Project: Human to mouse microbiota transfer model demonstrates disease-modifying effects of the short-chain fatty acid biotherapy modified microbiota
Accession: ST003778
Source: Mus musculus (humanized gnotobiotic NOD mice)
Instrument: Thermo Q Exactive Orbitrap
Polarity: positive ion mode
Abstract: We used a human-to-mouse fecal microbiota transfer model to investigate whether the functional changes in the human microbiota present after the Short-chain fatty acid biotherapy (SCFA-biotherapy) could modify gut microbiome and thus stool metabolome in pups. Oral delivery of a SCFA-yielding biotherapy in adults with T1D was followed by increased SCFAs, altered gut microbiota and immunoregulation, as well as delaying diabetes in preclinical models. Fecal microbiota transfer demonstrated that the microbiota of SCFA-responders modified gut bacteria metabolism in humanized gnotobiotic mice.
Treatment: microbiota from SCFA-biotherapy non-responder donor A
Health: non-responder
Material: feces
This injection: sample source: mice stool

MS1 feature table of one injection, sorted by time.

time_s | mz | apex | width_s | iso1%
936 | 380.1836 | 1.2e6 | 16 | -
936 | 303.1186 | 1.1e6 | 17 | -
936 | 527.2356 | 1.0e6 | 11 | -
936 | 435.1920 | 4.6e6 | 29 | -
936 | 319.1485 | 3.2e6 | 20 | -
936 | 321.1295 | 2.4e6 | 12 | 18
936 | 191.0668 | 2.4e6 | 17 | -
936 | 436.1843 | 2.2e6 | 28 | -
936 | 418.2305 | 1.5e6 | 15 | -
937 | 259.1406 | 4.5e6 | 16 | -
937 | 272.1599 | 2.3e6 | 15 | -
937 | 184.0280 | 1.8e6 | 12 | -
937 | 316.1870 | 1.5e6 | 18 | -
937 | 197.0985 | 1.2e6 | 13 | -
938 | 382.1717 | 2.4e6 | 24 | -
938 | 292.1392 | 1.1e6 | 33 | -
938 | 359.1427 | 1.1e6 | 17 | -
939 | 375.1994 | 1.4e6 | 14 | -
939 | 264.6192 | 1.4e6 | 13 | 42
939 | 397.2338 | 1.4e6 | 13 | -
939 | 263.0743 | 1.2e6 | 15 | -
939 | 205.1189 | 1.2e6 | 19 | -
940 | 150.0765 | 3.6e6 | 16 | -
940 | 195.0295 | 3.5e6 | 15 | -
940 | 340.1880 | 2.4e6 | 28 | -
940 | 375.1173 | 2.1e6 | 17 | -
940 | 258.1198 | 1.2e6 | 15 | -
941 | 327.1550 | 2.6e6 | 26 | -
941 | 343.1863 | 1.8e6 | 14 | -
941 | 241.1188 | 1.7e6 | 19 | -
941 | 220.0822 | 1.3e6 | 31 | -
941 | 309.1816 | 1.1e6 | 13 | -
942 | 231.0982 | 3.4e6 | 15 | -
942 | 279.0481 | 1.6e6 | 16 | -
943 | 296.0983 | 3.8e6 | 21 | 19
943 | 238.0928 | 2.5e6 | 23 | -
943 | 246.1089 | 1.8e6 | 14 | -
943 | 429.0950 | 1.4e6 | 21 | -
943 | 420.1637 | 1.1e6 | 16 | -
944 | 342.1667 | 2.9e6 | 23 | -
944 | 360.1745 | 2.8e6 | 16 | -
945 | 365.1059 | 3.9e6 | 45 | -
945 | 290.0876 | 3.7e6 | 16 | -
945 | 324.1293 | 2.5e6 | 22 | -
945 | 389.1179 | 1.2e6 | 16 | -
946 | 408.1660 | 3.7e6 | 21 | 28
946 | 398.1329 | 2.9e6 | 16 | -
947 | 134.0814 | 3.6e6 | 15 | -
947 | 272.1363 | 1.5e6 | 19 | -
947 | 406.1464 | 1.5e6 | 18 | -
947 | 156.5931 | 1.1e6 | 17 | -
947 | 269.1864 | 2.7e6 | 47 | -
947 | 284.1728 | 2.1e6 | 17 | -
947 | 206.1030 | 1.2e6 | 28 | -
947 | 324.1484 | 1.2e6 | 29 | -
948 | 458.2271 | 1.2e6 | 16 | -
949 | 273.0609 | 1.5e6 | 17 | -
949 | 254.1240 | 1.4e6 | 27 | -
949 | 289.1628 | 1.4e6 | 16 | -
950 | 209.1404 | 1.1e6 | 16 | -
951 | 399.1448 | 3.4e6 | 20 | -
951 | 317.1455 | 1.9e6 | 22 | -
951 | 264.1712 | 1.8e6 | 38 | -
951 | 444.2215 | 1.7e6 | 15 | 31
951 | 113.0711 | 1.7e6 | 16 | -
951 | 235.1373 | 1.4e6 | 45 | -
952 | 298.1039 | 4.2e6 | 25 | -
952 | 127.0687 | 3.2e6 | 13 | -
952 | 347.1927 | 1.9e6 | 16 | -
952 | 222.6143 | 1.7e6 | 17 | -
953 | 198.0855 | 3.0e6 | 15 | -
953 | 367.1141 | 2.4e6 | 16 | 22
953 | 326.1452 | 1.3e6 | 43 | -
953 | 296.1613 | 1.2e6 | 15 | -
954 | 144.1023 | 1.7e6 | 39 | -
955 | 339.1546 | 2.8e6 | 13 | -
955 | 233.1250 | 1.9e6 | 16 | -
955 | 110.0572 | 1.1e6 | 13 | -
956 | 303.1794 | 2.3e6 | 16 | -
956 | 132.1023 | 1.3e6 | 21 | -
956 | 225.1238 | 1.2e6 | 13 | -
956 | 354.1663 | 1.2e6 | 17 | -
956 | 312.1561 | 1.1e6 | 11 | -
957 | 452.1762 | 2.0e6 | 17 | -
957 | 368.1816 | 1.3e6 | 16 | -
958 | 434.2149 | 1.9e6 | 18 | -
958 | 232.0820 | 1.4e6 | 19 | -
958 | 275.1724 | 4.3e6 | 15 | -
958 | 118.0614 | 1.6e6 | 14 | -
958 | 278.1868 | 1.0e6 | 26 | -
959 | 287.1240 | 1.1e6 | 16 | -
960 | 418.2050 | 2.8e6 | 16 | -
960 | 209.6066 | 2.3e6 | 15 | -
960 | 346.2130 | 1.2e6 | 32 | -
961 | 266.1870 | 1.4e6 | 25 | -
961 | 343.1718 | 1.1e6 | 18 | -
961 | 253.1188 | 1.1e6 | 10 | -
961 | 176.1287 | 1.0e6 | 17 | -
962 | 472.2086 | 4.5e6 | 37 | 30
962 | 200.6013 | 2.6e6 | 15 | -
962 | 366.1302 | 2.2e6 | 17 | -
962 | 132.0658 | 1.8e6 | 26 | -
962 | 361.1836 | 1.3e6 | 11 | -
963 | 492.1933 | 2.5e6 | 34 | -
964 | 233.1502 | 4.3e6 | 17 | -
964 | 260.1361 | 1.9e6 | 15 | -
964 | 390.1997 | 1.6e6 | 29 | -
964 | 383.0791 | 1.4e6 | 33 | -
964 | 295.1055 | 1.2e6 | 19 | -
965 | 319.1614 | 3.2e6 | 17 | -
965 | 382.0834 | 2.1e6 | 38 | -
965 | 302.1550 | 1.5e6 | 51 | -
965 | 192.1389 | 1.5e6 | 67 | -
965 | 373.1593 | 1.2e6 | 18 | -
965 | 515.2724 | 1.1e6 | 25 | -
965 | 325.1764 | 1.1e6 | 19 | -
966 | 486.1824 | 1.9e6 | 23 | -
966 | 314.1840 | 1.3e6 | 15 | -
966 | 325.1139 | 1.2e6 | 43 | -
966 | 335.1582 | 1.1e6 | 20 | -
967 | 307.0964 | 1.4e6 | 14 | -
967 | 364.1879 | 1.3e6 | 20 | -
967 | 285.1443 | 1.1e6 | 16 | -
968 | 351.1763 | 3.3e6 | 47 | 22
968 | 271.1289 | 3.0e6 | 16 | -
969 | 291.1540 | 2.2e6 | 16 | -
969 | 286.1766 | 2.0e6 | 16 | -
969 | 219.1543 | 1.7e6 | 17 | -
969 | 256.1064 | 1.6e6 | 16 | -
970 | 261.1448 | 2.2e6 | 11 | -
970 | 135.0848 | 1.5e6 | 14 | -
971 | 417.1863 | 3.3e6 | 26 | -
971 | 296.1346 | 1.3e6 | 39 | -
971 | 399.1766 | 1.3e6 | 26 | -
972 | 338.1835 | 3.0e6 | 16 | -
972 | 272.1357 | 2.1e6 | 16 | -
972 | 220.1191 | 1.2e6 | 19 | -
973 | 463.2042 | 2.2e6 | 99 | 30
973 | 428.1770 | 2.2e6 | 28 | 22
974 | 318.1794 | 1.1e6 | 19 | -
975 | 304.1874 | 4.0e6 | 16 | -
975 | 456.2137 | 2.0e6 | 31 | -
976 | 361.1571 | 3.6e6 | 25 | 22
976 | 407.2295 | 2.0e6 | 14 | 21
976 | 98.0602 | 2.0e6 | 13 | -
977 | 204.0985 | 4.4e6 | 26 | -
977 | 289.1640 | 3.9e6 | 15 | -
977 | 334.1618 | 1.2e6 | 33 | -
978 | 271.1412 | 2.8e6 | 17 | -
978 | 290.1470 | 1.6e6 | 21 | -
980 | 197.0985 | 4.1e6 | 16 | -
981 | 261.1566 | 3.0e6 | 17 | -
981 | 264.0722 | 1.4e6 | 11 | -
981 | 309.1296 | 1.3e6 | 21 | -
982 | 232.1662 | 3.7e6 | 18 | 13
983 | 304.1621 | 5.1e6 | 14 | -
983 | 326.0496 | 3.5e6 | 107 | -
983 | 234.1455 | 2.6e6 | 15 | 14
983 | 358.2095 | 1.1e6 | 18 | -
984 | 347.1681 | 1.2e6 | 10 | -
985 | 317.1470 | 1.6e6 | 28 | -
986 | 285.1571 | 1.2e6 | 20 | -
987 | 274.1279 | 2.7e6 | 16 | 37
987 | 267.1351 | 1.6e6 | 14 | -
987 | 289.1506 | 1.1e6 | 17 | -
988 | 261.0489 | 1.8e6 | 17 | -
988 | 262.0501 | 1.4e6 | 15 | -
989 | 361.1844 | 3.0e6 | 13 | 15
989 | 205.9856 | 1.6e6 | 16 | -
989 | 300.0955 | 1.3e6 | 14 | -
989 | 278.0877 | 1.2e6 | 26 | -
989 | 360.1672 | 1.2e6 | 28 | -
989 | 402.2028 | 1.2e6 | 29 | -
990 | 359.1802 | 1.2e6 | 14 | -
992 | 301.1167 | 1.2e6 | 19 | -
992 | 185.0563 | 1.0e6 | 14 | -
993 | 276.1555 | 3.9e6 | 15 | -
993 | 335.1011 | 2.3e6 | 15 | -
993 | 404.2152 | 1.9e6 | 32 | -
994 | 329.0984 | 2.8e6 | 16 | 19
994 | 296.1974 | 2.7e6 | 30 | -
994 | 321.1782 | 2.5e6 | 19 | -
994 | 258.1453 | 1.3e6 | 16 | -
994 | 204.1349 | 3.6e6 | 17 | -
994 | 531.2683 | 3.2e6 | 27 | -
994 | 377.1545 | 1.8e6 | 14 | -
995 | 253.1189 | 1.3e6 | 15 | -
995 | 174.1130 | 1.0e6 | 29 | -
999 | 148.0972 | 4.3e6 | 53 | -
1000 | 372.1142 | 1.8e6 | 16 | -
1000 | 413.2294 | 1.6e6 | 19 | -
1003 | 393.2147 | 1.8e6 | 17 | -
1005 | 544.1373 | 1.3e6 | 37 | -
1005 | 285.1814 | 1.1e6 | 39 | -
1008 | 160.9019 | 3.7e6 | 62 | -
1008 | 178.8739 | 1.4e6 | 41 | -
1009 | 132.1022 | 5.1e6 | 27 | -
1009 | 350.1460 | 2.9e6 | 39 | -
1009 | 308.1715 | 1.9e6 | 25 | -
1009 | 403.2557 | 1.7e6 | 13 | 22
1010 | 94.9298 | 5.0e6 | 40 | -
1011 | 257.0904 | 4.4e6 | 14 | 12
1011 | 310.1763 | 1.1e6 | 13 | -
1012 | 272.6588 | 2.5e6 | 39 | -
1012 | 491.3004 | 2.0e6 | 62 | -
1013 | 364.1012 | 1.5e6 | 47 | -
1013 | 160.1337 | 1.3e6 | 19 | -
1013 | 717.4682 | 1.3e6 | 64 | -
1013 | 372.1919 | 1.2e6 | 21 | -
1015 | 347.2295 | 1.5e6 | 15 | 25
1018 | 287.1011 | 1.6e6 | 27 | -
1018 | 555.2409 | 1.1e6 | 15 | 32
1019 | 308.1282 | 2.3e6 | 13 | -
1019 | 654.2459 | 2.0e6 | 50 | -
1019 | 362.1710 | 1.2e6 | 18 | -
1019 | 216.1712 | 1.1e6 | 22 | -
1019 | 309.0870 | 1.1e6 | 16 | -
1020 | 279.1558 | 2.3e6 | 26 | -
1020 | 420.1975 | 1.0e6 | 17 | -
1021 | 227.1144 | 1.6e6 | 16 | -
1021 | 346.0843 | 1.3e6 | 15 | -
1021 | 273.1589 | 1.2e6 | 27 | -
1021 | 449.2404 | 1.1e6 | 27 | -
1023 | 233.1507 | 1.4e6 | 14 | -
1023 | 266.1351 | 1.1e6 | 15 | -
1025 | 279.6878 | 1.6e6 | 28 | -
1025 | 345.1644 | 1.5e6 | 15 | -
1025 | 369.1788 | 1.4e6 | 24 | -
1026 | 452.2250 | 4.9e6 | 19 | -
1026 | 338.1756 | 2.3e6 | 15 | 37
1026 | 399.2258 | 1.9e6 | 16 | 30
1026 | 218.1254 | 1.5e6 | 13 | -
1027 | 341.1441 | 1.4e6 | 15 | -
1027 | 395.0738 | 1.2e6 | 14 | -
1027 | 347.1667 | 1.0e6 | 14 | -
1027 | 516.2051 | 1.3e6 | 16 | 37
1027 | 490.1807 | 1.1e6 | 18 | -
1028 | 544.3105 | 1.6e6 | 54 | -
1028 | 321.1657 | 1.2e6 | 14 | -
1029 | 816.2993 | 2.6e6 | 31 | -
1029 | 705.1855 | 2.5e6 | 33 | 31
1029 | 371.1819 | 1.3e6 | 16 | -
1030 | 293.1714 | 5.0e6 | 16 | 14
1030 | 146.1656 | 3.8e6 | 140 | -
1030 | 485.8197 | 2.4e6 | 21 | 56
1030 | 188.1763 | 2.4e6 | 334 | -
1030 | 349.1363 | 2.2e6 | 16 | -
1030 | 324.2151 | 1.4e6 | 10 | 64
1032 | 391.1832 | 1.9e6 | 15 | -
1034 | 453.2064 | 1.8e6 | 39 | -
1035 | 222.1090 | 3.8e6 | 17 | -
1036 | 255.1708 | 3.4e6 | 69 | -
1037 | 867.2378 | 1.1e6 | 26 | -
1038 | 344.1564 | 2.2e6 | 17 | -
1040 | 352.1147 | 2.1e6 | 16 | 29
1041 | 326.1443 | 1.4e6 | 33 | -
1043 | 277.1517 | 2.8e6 | 17 | 15
1043 | 365.1675 | 2.7e6 | 23 | 21
1043 | 978.3522 | 2.5e6 | 24 | 38
1043 | 425.2146 | 1.3e6 | 18 | -
1043 | 176.1288 | 1.1e6 | 23 | -
1044 | 846.3090 | 3.9e6 | 29 | 35
1044 | 347.1223 | 2.9e6 | 21 | -
1045 | 160.0762 | 1.3e6 | 82 | -
1046 | 357.1657 | 4.9e6 | 23 | 22
1047 | 400.2076 | 2.1e6 | 17 | 19
1048 | 313.1394 | 1.1e6 | 45 | -
1049 | 277.1765 | 2.5e6 | 43 | 16
1050 | 162.0766 | 3.1e6 | 75 | -
1050 | 383.1237 | 2.5e6 | 17 | -
1050 | 1140.4073 | 1.1e6 | 27 | -
1050 | 1008.3635 | 2.7e6 | 28 | 48
1050 | 422.1700 | 1.7e6 | 26 | -
1050 | 327.1549 | 1.6e6 | 39 | -
1050 | 198.1132 | 1.1e6 | 64 | -
1051 | 178.1079 | 1.9e6 | 40 | -
1054 | 331.1481 | 1.5e6 | 20 | -
1055 | 299.1724 | 2.5e6 | 26 | -
1057 | 160.0973 | 3.9e6 | 45 | -
1057 | 224.1135 | 3.4e6 | 66 | -
1057 | 660.2463 | 2.6e6 | 26 | 52
1057 | 390.2004 | 2.3e6 | 51 | -
1057 | 1170.4181 | 1.2e6 | 25 | -
1059 | 346.1767 | 3.4e6 | 34 | 22
1059 | 322.1805 | 1.0e6 | 15 | -
1061 | 243.0747 | 2.6e6 | 13 | -
1061 | 227.1009 | 1.6e6 | 13 | -
1061 | 438.2087 | 1.2e6 | 20 | -
1062 | 291.1555 | 5.0e6 | 38 | -
1062 | 359.2177 | 1.7e6 | 51 | -
1063 | 675.2507 | 1.6e6 | 25 | -
1063 | 741.7748 | 1.4e6 | 19 | 51
1063 | 822.2992 | 1.3e6 | 22 | 82
1064 | 553.2248 | 1.4e6 | 16 | 30
1066 | 675.7526 | 1.1e6 | 22 | 49
1066 | 267.1708 | 1.1e6 | 50 | -
1067 | 741.2724 | 2.3e6 | 26 | -
1068 | 391.1835 | 1.7e6 | 21 | 36
1071 | 456.2207 | 3.7e6 | 20 | -
1073 | 756.2769 | 1.8e6 | 21 | 56
1073 | 228.6144 | 1.2e6 | 22 | 37
1074 | 379.1837 | 1.2e6 | 27 | -
1077 | 148.1209 | 2.5e6 | 7 | -
1077 | 295.1510 | 1.7e6 | 34 | -
1080 | 148.1791 | 1.2e6 | 8 | -
1080 | 310.0757 | 1.2e6 | 55 | -
1081 | 148.1145 | 4.2e6 | 8 | -
1081 | 351.1764 | 3.8e6 | 30 | 19
1081 | 482.2183 | 1.2e6 | 26 | -
1083 | 200.1289 | 1.7e6 | 40 | -
1083 | 837.3026 | 1.1e6 | 27 | -
1084 | 254.1503 | 4.8e6 | 21 | 13
1084 | 149.1310 | 2.4e6 | 24 | -
1084 | 295.2021 | 2.0e6 | 30 | -
1084 | 190.1079 | 1.9e6 | 60 | -
1084 | 290.1466 | 1.7e6 | 14 | -
1084 | 276.1961 | 1.6e6 | 142 | -
1084 | 304.1184 | 1.3e6 | 44 | -
1084 | 290.1600 | 1.2e6 | 31 | -
1085 | 97.9915 | 2.9e6 | 141 | -
1085 | 147.1131 | 1.1e6 | 27 | -
1086 | 335.1596 | 1.8e6 | 49 | -
1087 | 232.1660 | 1.1e6 | 37 | -
1088 | 148.1112 | 3.3e6 | 4 | -
1088 | 148.1495 | 2.8e6 | 9 | -
1088 | 348.1929 | 2.6e6 | 27 | -
1088 | 148.1819 | 1.7e6 | 11 | -
1088 | 475.3262 | 1.1e6 | 81 | -
1088 | 381.1872 | 1.0e6 | 19 | -
1089 | 148.1459 | 5.0e6 | 17 | -
1089 | 228.1801 | 1.5e6 | 135 | -
1089 | 148.0835 | 1.5e6 | 7 | -
1089 | 234.1130 | 1.2e6 | 36 | -
1092 | 481.2149 | 4.2e6 | 32 | -
1092 | 263.1607 | 2.6e6 | 21 | -
1092 | 148.1144 | 2.4e6 | 3 | -
1093 | 116.0821 | 3.7e6 | 48 | -
1093 | 323.1970 | 2.9e6 | 25 | -
1093 | 349.1757 | 1.5e6 | 41 | -
1093 | 324.6796 | 1.3e6 | 25 | -
1093 | 248.1872 | 1.3e6 | 27 | -
1093 | 221.1290 | 1.1e6 | 24 | -
1093 | 343.1866 | 1.0e6 | 37 | -
1095 | 383.1234 | 1.4e6 | 16 | -
1096 | 164.0921 | 1.1e6 | 26 | -
1096 | 229.1551 | 1.1e6 | 27 | -
1101 | 290.1729 | 2.4e6 | 27 | -
1101 | 238.1555 | 2.2e6 | 67 | -
1101 | 148.1140 | 1.7e6 | 9 | -
1101 | 152.1074 | 1.5e6 | 25 | -
1101 | 172.0973 | 1.3e6 | 42 | -
1102 | 306.1343 | 2.0e6 | 57 | 23
1105 | 372.1920 | 1.1e6 | 46 | -
1108 | 323.1603 | 2.2e6 | 47 | -
1111 | 280.1766 | 1.4e6 | 25 | -
1113 | 245.1559 | 3.0e6 | 19 | 25
1114 | 308.1496 | 1.4e6 | 56 | -
1115 | 330.1819 | 3.6e6 | 29 | 24
1120 | 211.1447 | 1.9e6 | 81 | 15
1120 | 369.1297 | 1.8e6 | 31 | 25
1120 | 393.2023 | 1.3e6 | 43 | -
1120 | 251.1762 | 1.2e6 | 51 | -
1122 | 199.1196 | 1.3e6 | 23 | -
1124 | 154.0867 | 1.2e6 | 40 | -
1125 | 118.0865 | 1.7e6 | 90 | -
1125 | 160.1449 | 1.2e6 | 30 | -
1127 | 159.1496 | 5.0e6 | 38 | -
1131 | 241.1552 | 5.0e6 | 49 | -
1131 | 376.2165 | 1.7e6 | 53 | -
1131 | 279.1708 | 1.3e6 | 26 | -
1132 | 106.0864 | 1.9e6 | 35 | -
1135 | 266.1868 | 3.3e6 | 49 | -
1138 | 293.1712 | 4.0e6 | 44 | -
1138 | 279.1342 | 1.0e6 | 59 | -
1139 | 116.0708 | 2.7e6 | 38 | -
1139 | 143.1182 | 1.7e6 | 31 | -
1142 | 281.1864 | 3.7e6 | 28 | 15
1142 | 309.1450 | 2.8e6 | 34 | 32
1142 | 193.1342 | 2.2e6 | 51 | -
1142 | 137.1076 | 1.7e6 | 33 | -
1145 | 290.1389 | 1.1e6 | 38 | -
1145 | 217.1916 | 1.0e6 | 35 | -
1151 | 306.1549 | 1.3e6 | 133 | -
1152 | 97.9914 | 2.7e6 | 5 | -
1152 | 311.1971 | 1.7e6 | 53 | 17
1152 | 144.9825 | 1.5e6 | 142 | -
1155 | 434.2288 | 1.2e6 | 31 | 39
1155 | 345.2023 | 2.5e6 | 27 | -
1155 | 347.1799 | 1.8e6 | 34 | -
1155 | 334.1769 | 1.7e6 | 42 | 26
1155 | 231.1819 | 1.4e6 | 22 | -
1155 | 270.1816 | 1.4e6 | 39 | -
1156 | 234.0776 | 3.0e6 | 188 | -
1156 | 234.1341 | 2.7e6 | 54 | -
1156 | 206.1524 | 2.0e6 | 24 | -
1156 | 377.1733 | 1.3e6 | 32 | -
1160 | 351.1556 | 1.1e6 | 43 | -
1162 | 388.2077 | 1.8e6 | 29 | -
1164 | 296.1345 | 1.3e6 | 63 | -
1168 | 328.1664 | 1.0e6 | 25 | -
